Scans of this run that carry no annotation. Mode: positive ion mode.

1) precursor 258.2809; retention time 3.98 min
- 113.1335  20
- 119.0908  28
- 129.0744  20
- 133.1008  34
- 143.0838  21
- 145.1041  23
- 146.9279  25
- 147.1186  26
- 176.1136  21
- 177.0922  21
- 184.9755  21
- 199.1491  28
- 205.0756  24
- 215.0387  24
- 218.0844  20
- 240.2672  49
- 241.1616  20
- 241.1992  27
- 242.0986  24
- 242.1574  22
- 256.3004  100
- 258.2794  1000

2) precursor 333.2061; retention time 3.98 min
- 103.9841  153
- 105.0682  162
- 142.0737  159
- 157.0964  164
- 165.0517  215
- 188.0766  157
- 205.0798  144
- 205.1229  177
- 206.1257  173
- 207.0977  681
- 217.0807  254
- 229.0810  381
- 246.1595  534
- 247.1323  336
- 257.1158  151
- 257.1882  183
- 258.2791  243
- 287.1626  399
- 313.1738  202
- 331.0719  453
- 331.1874  239
- 333.2019  1000

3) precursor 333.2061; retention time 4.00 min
- 133.0634  85
- 165.0505  113
- 187.0684  102
- 193.0831  89
- 204.1122  188
- 205.1199  109
- 206.1241  112
- 207.0999  380
- 208.1018  99
- 217.0788  113
- 229.0791  221
- 245.1114  152
- 246.1598  181
- 247.1292  112
- 287.1602  152
- 292.2273  85
- 299.2046  70
- 313.1776  88
- 316.2007  85
- 331.0721  229
- 331.1891  95
- 333.2030  1000

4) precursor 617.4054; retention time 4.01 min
- 157.1020  108
- 159.1167  92
- 164.0789  116
- 169.0957  111
- 171.1168  110
- 173.1337  106
- 207.0993  137
- 217.0793  149
- 219.1203  159
- 229.0799  210
- 247.1311  156
- 301.2177  127
- 309.2011  264
- 313.1768  133
- 315.1939  145
- 317.2047  164
- 331.1848  1000
- 332.1853  300
- 333.2035  655
- 334.2056  100
- 340.2305  92
- 617.4123  132

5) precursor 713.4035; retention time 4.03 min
- 95.0866  123
- 97.1118  111
- 161.0515  103
- 182.0260  123
- 219.0995  103
- 251.0994  172
- 291.1929  109
- 293.0979  100
- 309.2404  103
- 331.1978  151
- 339.1830  128
- 361.1777  224
- 362.1740  138
- 379.1862  1000
- 380.1833  140
- 399.2042  123
- 405.1856  109
- 427.0837  107
- 447.2191  103
- 570.3269  105
- 596.1805  107
- 711.4351  151

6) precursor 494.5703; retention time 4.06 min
- 131.0879  108
- 145.1002  82
- 179.1056  77
- 197.0945  93
- 199.1255  88
- 211.1452  91
- 216.1430  95
- 226.9551  80
- 242.2752  79
- 258.9532  86
- 291.1862  90
- 310.1302  80
- 313.1941  95
- 339.0312  80
- 339.2292  79
- 353.2234  75
- 357.1883  71
- 366.2159  88
- 373.1653  73
- 468.8177  91
- 492.3276  73
- 494.5641  1000

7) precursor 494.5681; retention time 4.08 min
- 132.0925  62
- 145.1026  66
- 154.9996  71
- 163.1548  79
- 217.0862  69
- 220.9832  58
- 229.0755  58
- 277.2110  62
- 308.0937  62
- 314.1776  66
- 323.1270  65
- 340.3885  61
- 342.2049  76
- 358.2085  75
- 361.1640  63
- 379.1837  120
- 403.1612  65
- 425.1366  61
- 447.1676  111
- 477.9590  63
- 490.1320  63
- 494.5654  1000

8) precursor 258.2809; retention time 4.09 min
- 91.0527  15
- 106.9972  19
- 108.1450  24
- 120.9354  15
- 143.9708  18
- 145.1217  18
- 152.0600  16
- 160.0453  21
- 175.1061  18
- 188.9788  23
- 189.1647  19
- 199.1451  16
- 210.1370  17
- 212.9682  19
- 215.0120  19
- 235.0588  19
- 241.1461  16
- 250.2109  19
- 254.7967  17
- 256.2682  23
- 256.2998  436
- 258.2780  1000

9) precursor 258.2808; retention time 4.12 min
- 123.1208  22
- 155.1978  21
- 178.9470  22
- 188.9843  21
- 215.0645  21
- 240.2749  45
- 256.2998  698
- 258.2783  1000

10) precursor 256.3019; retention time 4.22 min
- 91.9741  33
- 109.0970  24
- 111.1165  24
- 141.0861  22
- 155.0786  23
- 161.0918  22
- 163.1114  23
- 163.1521  23
- 178.9882  25
- 183.2120  22
- 197.0216  26
- 198.1071  22
- 218.1959  22
- 219.2069  23
- 220.1760  26
- 227.1408  25
- 237.1811  24
- 239.1038  29
- 240.2685  25
- 242.7615  25
- 254.2535  24
- 256.2986  1000

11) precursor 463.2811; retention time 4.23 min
- 165.0925  89
- 177.1133  89
- 232.1172  124
- 242.2935  110
- 243.1524  92
- 273.0888  108
- 285.1013  110
- 287.9650  92
- 297.2455  112
- 316.0746  101
- 323.1334  103
- 335.9960  101
- 343.2252  96
- 385.1749  101
- 409.2539  110
- 419.4592  103
- 430.2978  94
- 436.3507  99
- 442.2618  128
- 460.2764  101
- 461.3083  128
- 463.2769  1000

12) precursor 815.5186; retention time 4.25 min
- 158.9619  22
- 188.1261  26
- 199.1506  25
- 259.1164  26
- 286.1274  22
- 291.0876  26
- 331.1833  21
- 342.2047  22
- 381.2128  22
- 385.1985  21
- 387.2872  23
- 419.1823  64
- 427.3099  24
- 448.9885  22
- 471.1301  23
- 542.0952  25
- 593.3748  25
- 642.9986  23
- 664.9346  27
- 729.4088  24
- 777.3562  26
- 815.5090  1000

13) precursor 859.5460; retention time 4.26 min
- 207.1385  56
- 209.1485  64
- 249.2861  71
- 258.1177  49
- 265.1324  60
- 300.1695  46
- 365.2147  54
- 381.1972  51
- 403.1809  49
- 407.1872  61
- 466.5250  83
- 467.5298  46
- 495.2607  63
- 520.3616  54
- 537.2681  47
- 547.3302  51
- 556.2740  49
- 664.4009  41
- 774.4567  49
- 787.8683  49
- 808.3685  46
- 859.5373  1000

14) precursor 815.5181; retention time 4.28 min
- 135.0019  39
- 175.1035  41
- 331.1291  38
- 332.0497  55
- 363.1828  40
- 417.1922  42
- 419.1857  73
- 420.1814  39
- 479.2347  42
- 576.0308  37
- 580.7360  42
- 593.5642  39
- 615.1804  40
- 627.3292  39
- 659.3640  41
- 701.4407  40
- 713.3883  40
- 749.4224  48
- 767.5601  45
- 769.8833  39
- 775.5985  54
- 815.5106  1000

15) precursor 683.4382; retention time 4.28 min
- 160.0076  10
- 231.1087  9
- 321.2549  10
- 331.1689  14
- 343.2292  10
- 367.2161  10
- 369.1702  11
- 371.1579  19
- 372.1932  11
- 373.1614  10
- 375.1826  10
- 389.2365  10
- 390.2709  9
- 401.2811  12
- 546.1810  9
- 557.3007  9
- 597.3277  13
- 598.3257  11
- 602.2561  10
- 679.4674  12
- 681.2828  9
- 683.4333  1000

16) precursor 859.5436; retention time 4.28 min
- 226.9521  127
- 259.1325  75
- 300.1283  60
- 325.0905  72
- 335.1833  63
- 341.1931  63
- 400.1575  69
- 401.9432  60
- 451.1802  66
- 460.2982  60
- 463.1208  78
- 471.1779  75
- 494.5586  125
- 495.1990  57
- 509.4193  60
- 510.2867  81
- 555.0779  59
- 594.7771  60
- 659.0817  62
- 726.3270  59
- 845.5983  59
- 859.5347  1000

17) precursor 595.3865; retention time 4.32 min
- 142.0591  7
- 155.0670  17
- 171.0641  7
- 183.1030  7
- 199.0992  8
- 200.1070  8
- 215.0842  11
- 228.1352  10
- 260.1204  8
- 271.1487  7
- 283.2531  7
- 287.1503  10
- 319.1689  18
- 347.1720  14
- 349.1693  7
- 365.1466  9
- 412.8135  8
- 509.2747  32
- 577.9579  8
- 592.4238  9
- 593.3665  10
- 595.3817  1000

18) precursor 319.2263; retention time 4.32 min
- 125.0920  60
- 151.0922  55
- 184.8918  41
- 196.0844  45
- 204.1078  45
- 231.1422  43
- 240.0931  49
- 240.9883  56
- 249.9152  56
- 258.1948  51
- 289.1353  45
- 297.1190  49
- 299.1948  45
- 301.2153  53
- 317.2013  44
- 319.2256  1000

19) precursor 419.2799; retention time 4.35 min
- 64.9856  34
- 150.0323  39
- 155.0690  25
- 201.0427  23
- 246.1288  31
- 247.0852  23
- 273.1779  28
- 285.0975  29
- 294.1376  24
- 306.9280  25
- 311.1792  24
- 319.1751  36
- 333.1660  30
- 403.2052  29
- 404.1609  27
- 419.2759  1000

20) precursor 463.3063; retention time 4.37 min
- 112.0480  6
- 147.1162  6
- 186.0887  6
- 196.9548  6
- 199.0878  5
- 215.0884  9
- 243.1341  6
- 245.9758  6
- 287.2059  5
- 290.1886  6
- 317.1409  5
- 337.1646  12
- 377.1954  9
- 404.4971  6
- 416.2212  5
- 422.8948  5
- 427.0717  6
- 428.7267  6
- 440.1470  7
- 458.1686  7
- 461.1730  5
- 463.3035  1000

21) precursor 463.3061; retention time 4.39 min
- 156.0769  13
- 171.0649  19
- 185.0758  14
- 199.0932  16
- 207.0995  12
- 215.0892  14
- 219.0951  11
- 226.9732  11
- 227.0511  14
- 235.1383  23
- 243.1189  14
- 255.1241  11
- 274.0537  11
- 291.0674  12
- 337.1657  17
- 347.1230  11
- 361.1716  12
- 377.2004  28
- 379.2067  12
- 433.3464  13
- 440.1512  15
- 463.3022  1000

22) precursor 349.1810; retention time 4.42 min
- 148.0834  36
- 149.0198  45
- 191.1411  35
- 210.9081  38
- 214.2161  38
- 215.0938  53
- 216.9162  34
- 217.1566  39
- 270.1501  35
- 270.3171  241
- 271.3132  36
- 272.2905  40
- 273.1582  43
- 283.1693  39
- 302.2215  46
- 314.1776  35
- 329.9785  38
- 333.3021  48
- 336.9492  39
- 346.2558  60
- 347.1807  50
- 349.1781  1000

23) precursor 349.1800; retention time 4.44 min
- 117.0816  19
- 147.0414  18
- 177.1638  20
- 207.0957  20
- 215.1014  31
- 216.1138  20
- 270.3125  120
- 271.3232  17
- 285.9088  18
- 299.8870  24
- 301.1740  18
- 302.1384  23
- 306.1335  17
- 311.0914  18
- 326.3513  22
- 331.7487  21
- 334.3167  19
- 345.6672  19
- 347.1118  17
- 347.2047  27
- 347.2537  14
- 349.1778  1000

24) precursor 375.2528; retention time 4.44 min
- 130.0508  95
- 152.0429  66
- 158.9670  84
- 169.0156  68
- 170.9696  88
- 189.0993  66
- 240.9154  75
- 262.9108  66
- 277.1458  55
- 282.3092  84
- 300.1180  62
- 304.8886  62
- 308.8837  64
- 330.1954  107
- 332.8372  79
- 336.1975  73
- 357.2461  100
- 372.3699  66
- 373.1716  161
- 373.2634  61
- 375.2497  1000

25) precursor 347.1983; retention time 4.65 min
- 135.0550  40
- 149.0853  43
- 150.8450  55
- 201.1272  41
- 230.1081  41
- 230.8544  45
- 235.1228  40
- 248.8651  57
- 267.1844  47
- 267.2072  43
- 270.3086  47
- 273.1875  38
- 275.2012  38
- 286.3024  40
- 289.1518  38
- 299.1565  43
- 300.8871  55
- 302.1035  55
- 303.2323  49
- 342.1825  48
- 345.2338  50
- 347.1947  1000

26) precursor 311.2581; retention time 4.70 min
- 149.0246  45
- 149.1340  62
- 158.9645  62
- 225.1178  41
- 233.2224  49
- 233.8733  55
- 235.1229  42
- 237.0833  51
- 240.2688  42
- 251.1878  39
- 270.9128  45
- 275.1961  42
- 302.2318  51
- 309.1293  120
- 309.2005  45
- 311.2551  1000

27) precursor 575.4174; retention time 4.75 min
- 158.9646  107
- 202.1023  89
- 241.1580  77
- 242.1388  88
- 248.1248  71
- 254.9365  77
- 297.2354  79
- 306.8686  82
- 310.2458  80
- 325.2770  79
- 352.8980  71
- 381.7299  79
- 413.2460  75
- 421.2549  71
- 427.8245  86
- 433.2592  75
- 444.1057  75
- 458.2465  70
- 481.8786  84
- 550.3238  75
- 573.1944  102
- 575.4120  1000

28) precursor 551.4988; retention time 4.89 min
- 171.1180  421
- 181.0795  542
- 215.0939  505
- 237.1385  421
- 239.2316  430
- 246.1163  467
- 257.2553  514
- 282.2457  495
- 299.3473  411
- 307.2140  430
- 313.0850  467
- 323.2988  467
- 339.1376  430
- 495.2833  514
- 534.7526  411
- 536.4938  448
- 539.5083  467
- 549.3301  505
- 549.4237  701
- 549.4818  682
- 549.6287  476
- 551.5024  1000

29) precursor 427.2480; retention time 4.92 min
- 168.1060  32
- 226.9500  45
- 282.8981  34
- 288.9169  21
- 295.2453  21
- 303.1945  20
- 309.2546  22
- 311.3007  20
- 315.1194  42
- 324.3267  19
- 334.8227  19
- 351.2177  23
- 357.2862  24
- 359.1471  25
- 371.2685  21
- 374.2389  19
- 385.1749  37
- 407.3883  24
- 420.9897  20
- 424.7879  31
- 425.1982  25
- 427.2444  1000

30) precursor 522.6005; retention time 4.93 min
- 180.9884  43
- 270.3122  31
- 271.3127  44
- 278.1479  44
- 289.2943  59
- 293.1867  43
- 320.9091  41
- 350.2746  41
- 385.1775  61
- 385.2730  44
- 389.8495  48
- 416.8021  42
- 435.2295  64
- 437.2997  41
- 451.4975  43
- 460.0635  48
- 463.1123  41
- 479.1695  41
- 482.3115  44
- 498.4994  56
- 522.5969  1000

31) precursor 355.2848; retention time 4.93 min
- 173.1312  64
- 182.8918  77
- 191.0750  80
- 220.9330  71
- 240.9357  75
- 252.1889  66
- 267.1717  84
- 285.1792  71
- 288.9200  132
- 314.2976  87
- 331.8104  64
- 353.2150  105
- 355.2808  1000

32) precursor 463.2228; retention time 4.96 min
- 181.0098  597
- 241.1118  866
- 243.2862  702
- 243.9417  627
- 294.1725  672
- 387.1740  806
- 398.2330  642
- 426.2454  552
- 427.2420  911
- 434.2087  627
- 461.3363  388
- 463.2163  1000

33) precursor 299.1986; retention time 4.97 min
- 95.0866  44
- 96.0868  35
- 97.1040  52
- 123.1209  35
- 129.0676  38
- 135.1107  40
- 139.1121  63
- 144.9899  37
- 154.1336  46
- 157.1629  40
- 171.1362  37
- 171.1700  38
- 181.1598  41
- 197.9757  39
- 199.1704  40
- 219.2219  48
- 220.2132  64
- 237.2206  59
- 258.2834  54
- 265.1714  36
- 297.2698  40
- 299.1952  1000

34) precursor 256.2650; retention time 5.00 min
- 95.1002  48
- 103.9558  44
- 109.1054  44
- 111.0778  42
- 111.1170  46
- 115.0724  62
- 121.1047  45
- 122.1027  87
- 123.1142  48
- 125.0965  49
- 135.1137  81
- 139.1074  43
- 144.1404  49
- 153.1246  44
- 163.1478  52
- 171.1387  44
- 175.0561  48
- 212.1383  46
- 219.2081  132
- 221.2170  45
- 237.2217  201
- 256.2631  1000

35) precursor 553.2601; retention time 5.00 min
- 139.0370  71
- 144.9228  70
- 210.1255  67
- 224.0530  60
- 229.0769  55
- 273.0759  46
- 283.1156  44
- 285.1117  81
- 288.9253  56
- 299.1938  174
- 300.1981  53
- 316.2695  74
- 324.8286  57
- 349.2044  47
- 419.1811  89
- 422.2233  53
- 462.9666  66
- 478.8209  48
- 537.9883  47
- 540.5118  55
- 551.6254  56
- 553.2535  1000

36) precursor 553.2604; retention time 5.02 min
- 169.1967  22
- 216.9254  27
- 261.0423  26
- 261.0744  20
- 286.1174  19
- 299.1957  31
- 320.9161  19
- 351.2063  18
- 356.9099  19
- 405.1576  21
- 416.2617  27
- 419.1866  52
- 430.9093  18
- 439.8671  18
- 457.2926  21
- 474.4582  20
- 486.8590  17
- 489.8102  19
- 505.2500  20
- 551.2786  19
- 551.5010  17
- 553.2560  1000

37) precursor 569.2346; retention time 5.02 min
- 135.1245  86
- 158.9639  59
- 226.9485  135
- 269.1434  55
- 298.3413  56
- 342.8832  46
- 343.1959  83
- 362.9321  55
- 367.1853  68
- 370.7240  70
- 430.9098  64
- 431.9304  73
- 435.1821  105
- 450.2421  59
- 466.2570  59
- 468.6711  70
- 499.1174  56
- 527.0938  61
- 534.8444  53
- 567.2136  117
- 567.5498  53
- 569.2271  1000

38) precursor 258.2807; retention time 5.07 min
- 116.9696  37
- 125.1342  39
- 133.1030  35
- 139.1190  30
- 151.1091  41
- 157.0804  44
- 163.0759  34
- 178.9883  43
- 180.9912  41
- 192.1824  59
- 195.2128  36
- 212.8838  34
- 215.1462  49
- 222.0465  31
- 230.9815  30
- 237.2272  37
- 238.2214  28
- 239.0515  30
- 240.2748  32
- 256.2611  232
- 256.3016  28
- 258.2792  1000

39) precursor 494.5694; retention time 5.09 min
- 114.0540  18
- 156.9906  16
- 189.0963  17
- 220.9386  18
- 226.1431  17
- 226.9499  59
- 241.1517  17
- 270.3177  35
- 282.2888  20
- 283.2225  18
- 288.9215  74
- 291.9574  18
- 293.2749  15
- 294.8620  15
- 357.9105  16
- 362.9304  20
- 384.2419  17
- 430.9338  19
- 436.0681  16
- 460.3020  19
- 492.5400  23
- 494.5640  1000

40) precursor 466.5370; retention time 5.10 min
- 149.0925  63
- 242.2842  50
- 251.2507  46
- 307.9920  55
- 427.1986  54
- 466.5320  1000

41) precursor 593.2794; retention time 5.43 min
- 243.9446  74
- 305.1833  68
- 355.7076  62
- 363.1788  63
- 388.2083  66
- 424.9147  71
- 453.6650  92
- 456.8797  73
- 459.2121  67
- 460.2219  93
- 461.2550  70
- 475.2431  64
- 493.2430  96
- 505.2203  101
- 533.2571  231
- 534.2523  230
- 535.2544  71
- 561.1006  78
- 564.2530  68
- 584.9208  70
- 591.3441  64
- 593.2754  1000

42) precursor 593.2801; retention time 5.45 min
- 326.3369  13
- 356.9062  15
- 431.1862  41
- 432.1826  23
- 434.2432  15
- 445.2029  17
- 446.2050  15
- 447.2189  24
- 449.2307  20
- 460.2257  38
- 461.2290  35
- 477.2306  27
- 492.2535  18
- 505.2106  33
- 525.4227  15
- 533.2535  183
- 534.2567  52
- 535.2656  16
- 564.2311  24
- 565.2368  17
- 591.3745  24
- 593.2733  1000

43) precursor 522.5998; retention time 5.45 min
- 185.0189  74
- 270.3122  65
- 284.3326  98
- 326.3009  63
- 423.8325  74
- 446.9667  67
- 448.1499  61
- 451.8526  65
- 498.4862  65
- 503.3148  70
- 505.2233  65
- 519.2365  65
- 519.3181  68
- 519.4814  91
- 520.5738  54
- 520.6207  74
- 522.5969  1000

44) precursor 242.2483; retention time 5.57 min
- 156.0123  58
- 162.9719  54
- 171.1310  86
- 201.0033  64
- 209.0135  59
- 217.9934  68
- 223.1319  64
- 240.1424  66
- 242.2472  1000

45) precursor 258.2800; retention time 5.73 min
- 129.0881  52
- 151.1119  42
- 173.1509  27
- 177.1719  55
- 189.1652  36
- 195.0964  47
- 195.1742  45
- 198.9207  41
- 205.0901  42
- 207.1790  63
- 240.2745  48
- 242.1361  37
- 256.2607  79
- 256.2981  116
- 258.2775  1000

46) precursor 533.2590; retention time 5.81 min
- 223.0740  114
- 226.9508  127
- 253.0904  110
- 263.1303  99
- 355.2726  99
- 380.9100  86
- 407.2799  112
- 433.4044  88
- 435.8608  95
- 437.1832  92
- 443.1628  92
- 467.1257  108
- 471.2687  97
- 472.2630  90
- 488.2259  90
- 498.2110  90
- 500.2179  114
- 509.9901  133
- 515.2408  391
- 516.2496  234
- 531.3839  202
- 533.2533  1000

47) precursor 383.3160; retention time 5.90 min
- 109.0950  28
- 144.8555  29
- 153.0261  40
- 171.0763  34
- 186.8916  31
- 186.9760  29
- 220.9004  35
- 230.0540  29
- 238.9225  28
- 245.1025  31
- 257.1345  30
- 268.1550  32
- 285.9795  39
- 286.3165  30
- 315.1627  29
- 315.8449  32
- 317.8537  32
- 318.0880  34
- 327.2292  30
- 331.2168  40
- 381.3097  39
- 383.3138  1000

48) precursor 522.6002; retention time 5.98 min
- 184.8916  68
- 190.0474  63
- 226.9611  82
- 270.3036  66
- 313.1518  73
- 359.2262  95
- 370.1647  68
- 388.8435  79
- 389.8493  54
- 443.1207  73
- 480.4904  73
- 481.0053  77
- 497.3227  63
- 500.9868  90
- 501.3387  73
- 519.3318  72
- 519.4996  72
- 520.5693  70
- 520.6570  63
- 522.5961  1000

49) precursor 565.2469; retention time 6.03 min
- 158.9653  88
- 212.1268  76
- 226.9497  281
- 228.9591  83
- 288.9118  79
- 294.9378  181
- 362.9266  329
- 393.2600  81
- 394.7455  79
- 430.9154  286
- 430.9798  93
- 431.9306  79
- 449.2251  76
- 461.7470  84
- 478.3203  88
- 496.8188  88
- 503.2357  155
- 503.3909  79
- 521.2543  131
- 537.2362  89
- 562.3606  77
- 565.2420  1000

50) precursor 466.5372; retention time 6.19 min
- 127.1484  34
- 160.9659  31
- 228.2736  38
- 242.2880  69
- 263.9803  46
- 270.3041  32
- 325.1841  41
- 421.1697  38
- 449.4069  46
- 463.3697  40
- 466.5328  1000

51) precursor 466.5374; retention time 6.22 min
- 155.0344  40
- 158.9671  37
- 211.0933  41
- 226.9733  51
- 242.2788  37
- 382.8394  39
- 398.8968  32
- 466.5323  1000

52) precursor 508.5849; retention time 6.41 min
- 111.1103  24
- 226.9552  24
- 233.0797  25
- 284.2924  25
- 284.3293  25
- 300.9150  25
- 306.8961  34
- 307.8981  25
- 318.7521  37
- 357.3501  31
- 371.1638  50
- 379.0594  32
- 386.2307  29
- 432.2078  25
- 441.3169  31
- 442.2917  27
- 465.1793  28
- 471.3292  25
- 474.2804  29
- 503.0069  25
- 505.3174  31
- 508.5805  1000

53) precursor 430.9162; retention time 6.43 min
- 158.9637  191
- 184.8809  43
- 218.2021  42
- 226.8893  43
- 226.9511  1000
- 227.9475  72
- 267.9759  51
- 278.2509  57
- 296.8926  69
- 296.9921  53
- 320.8537  57
- 352.3152  72
- 362.9263  66
- 363.9306  44
- 364.8462  60
- 365.1732  44
- 386.9705  49
- 428.3091  44
- 428.3645  47
- 429.2133  48
- 429.3076  117
- 429.3575  80

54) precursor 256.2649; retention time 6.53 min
- 95.0847  69
- 134.0993  88
- 179.0711  102
- 187.9789  61
- 191.1852  77
- 208.0019  86
- 215.2341  82
- 217.8788  72
- 231.0544  69
- 232.9279  74
- 241.0717  79
- 256.2627  1000

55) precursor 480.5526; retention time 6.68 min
- 172.1114  66
- 173.1155  65
- 214.2511  75
- 242.2908  61
- 254.2793  66
- 264.1289  76
- 369.2006  78
- 373.2347  61
- 439.3207  96
- 441.1424  45
- 443.1377  58
- 456.1530  70
- 478.5005  85
- 480.5472  1000

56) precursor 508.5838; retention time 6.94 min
- 158.9643  35
- 195.1044  15
- 226.9532  27
- 232.1355  21
- 242.9230  16
- 254.2886  16
- 256.2570  22
- 256.3143  18
- 284.3023  18
- 306.8939  16
- 308.8906  16
- 329.2484  16
- 336.7482  18
- 342.8494  16
- 345.1491  16
- 374.8813  16
- 379.1173  20
- 449.0814  15
- 461.2166  17
- 462.1746  16
- 465.3720  18
- 508.5791  1000

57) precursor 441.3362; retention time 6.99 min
- 90.9767  53
- 188.9652  49
- 226.9581  55
- 238.9013  52
- 242.9261  48
- 277.1860  51
- 288.9253  42
- 291.0877  51
- 301.2015  48
- 303.8983  57
- 306.8892  82
- 308.8888  80
- 329.2340  57
- 354.9799  64
- 406.2321  69
- 409.7618  46
- 433.3214  55
- 437.8658  45
- 438.2740  50
- 439.1304  52
- 439.3361  68
- 441.3343  1000

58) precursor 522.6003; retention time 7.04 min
- 133.0618  15
- 174.0726  12
- 184.8886  17
- 226.9551  13
- 248.0935  10
- 254.1490  11
- 268.3016  11
- 270.3143  13
- 318.8749  11
- 320.8621  24
- 388.8522  21
- 389.8520  10
- 413.2628  21
- 454.3394  11
- 456.8304  13
- 465.5310  10
- 478.9123  10
- 488.3269  10
- 507.4670  11
- 519.8580  13
- 520.5840  35
- 522.5963  1000

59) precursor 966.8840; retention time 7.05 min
- 226.9551  97
- 243.0471  69
- 340.9321  61
- 352.8961  128
- 369.2042  55
- 389.8532  59
- 437.1996  63
- 480.5558  63
- 492.5406  63
- 494.5638  1000
- 495.2991  333
- 495.5702  415
- 496.2978  121
- 496.5617  114
- 522.5980  75
- 548.3832  58
- 593.2733  59
- 641.1329  69
- 658.3256  59
- 729.7746  57
- 773.4382  57
- 966.8719  81

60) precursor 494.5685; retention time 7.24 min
- 156.9808  15
- 158.9595  25
- 207.1386  18
- 226.9514  115
- 242.0119  21
- 242.2876  19
- 243.2706  17
- 270.3203  36
- 320.8591  18
- 362.9209  24
- 381.3063  15
- 400.8506  14
- 420.8589  15
- 424.1727  14
- 429.2378  20
- 429.3120  16
- 430.9113  28
- 434.8932  15
- 455.3116  17
- 456.1104  18
- 492.5442  45
- 494.5636  1000

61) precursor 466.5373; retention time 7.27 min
- 155.1061  44
- 216.0405  46
- 226.9533  105
- 242.2823  96
- 348.9496  41
- 402.2424  48
- 424.4636  52
- 435.6695  42
- 463.3605  45
- 464.5079  39
- 466.5337  1000

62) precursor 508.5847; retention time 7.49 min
- 136.1492  13
- 158.9636  12
- 226.9557  37
- 255.8909  15
- 256.2954  19
- 272.8130  15
- 283.1895  16
- 306.8906  25
- 308.8892  14
- 397.3638  14
- 410.3384  12
- 414.7934  15
- 415.7830  13
- 432.2618  14
- 441.3338  12
- 448.4579  12
- 456.8377  13
- 464.0681  12
- 474.2982  14
- 498.9044  12
- 504.0880  14
- 508.5807  1000

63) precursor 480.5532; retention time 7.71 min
- 172.1114  59
- 174.9403  51
- 249.9282  44
- 254.2920  50
- 256.2668  48
- 270.2745  62
- 283.8933  54
- 301.8273  58
- 343.2331  75
- 388.8521  59
- 434.8892  64
- 439.1414  52
- 439.2290  50
- 440.1305  72
- 441.2921  44
- 442.1286  56
- 464.3855  58
- 464.5245  66
- 477.4981  55
- 478.2900  59
- 478.5366  80
- 480.5507  1000

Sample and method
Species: Cyanobacteria
Mass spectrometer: maXis
Preparation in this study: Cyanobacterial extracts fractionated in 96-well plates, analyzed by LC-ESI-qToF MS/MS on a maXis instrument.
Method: LC-ESI-qToF MS/MS, maXis
Data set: Cyanobacteria
